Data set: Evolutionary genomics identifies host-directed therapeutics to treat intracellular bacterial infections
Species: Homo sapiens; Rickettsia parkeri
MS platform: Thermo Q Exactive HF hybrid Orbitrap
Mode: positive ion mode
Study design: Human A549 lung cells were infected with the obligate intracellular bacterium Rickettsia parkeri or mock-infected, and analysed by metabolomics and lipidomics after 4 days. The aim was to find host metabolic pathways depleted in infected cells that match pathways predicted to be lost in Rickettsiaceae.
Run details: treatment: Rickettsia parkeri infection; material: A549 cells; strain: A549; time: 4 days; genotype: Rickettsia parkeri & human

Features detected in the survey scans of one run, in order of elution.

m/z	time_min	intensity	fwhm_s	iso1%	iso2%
200.6187	9.64	4.9e5	4	-	-
221.0767	9.64	3.4e5	5	-	-
393.1265	9.64	2.7e5	3	-	-
418.7039	9.64	2.3e5	3	-	-
184.0638	9.64	1.8e6	8	-	-
428.5726	9.64	1.4e6	4	106	-
445.1063	9.64	7.6e5	3	27	-
414.5389	9.64	6.9e5	5	81	-
184.0264	9.64	6.0e5	9	-	-
145.0495	9.64	5.4e5	4	-	-
734.7364	9.64	3.0e5	3	-	-
404.6937	9.64	2.7e5	3	-	-
521.0666	9.65	2.3e6	3	15	-
257.1242	9.65	7.6e5	3	-	-
642.3552	9.65	4.8e5	4	77	-
423.0896	9.65	3.7e5	3	-	-
271.1819	9.65	2.8e5	3	-	-
734.8623	9.65	2.6e5	2	-	-
839.2689	9.65	2.3e5	5	-	-
180.0865	9.66	2.8e6	3	8	-
225.0157	9.66	1.3e6	3	-	-
666.3724	9.66	5.9e5	2	-	-
140.0107	9.66	5.8e5	3	-	-
85.0284	9.66	5.1e5	3	-	-
359.0141	9.66	5.0e5	3	-	-
781.0966	9.66	4.3e5	3	-	-
387.1986	9.66	3.9e5	3	-	-
127.0390	9.66	2.9e5	4	-	-
734.6121	9.66	2.7e5	3	-	-
184.7771	9.66	2.3e5	25	-	-
283.0188	9.67	1.7e6	6	10	-
216.1236	9.67	1.1e6	3	-	-
97.0284	9.67	8.6e5	3	-	-
279.7021	9.67	8.2e5	2	24	-
666.5166	9.67	7.2e5	2	-	-
666.6596	9.67	7.0e5	3	-	-
204.1342	9.67	4.9e5	2	-	-
414.1601	9.67	4.5e5	2	-	-
404.4432	9.67	3.9e5	2	-	-
404.1928	9.67	3.8e5	3	-	-
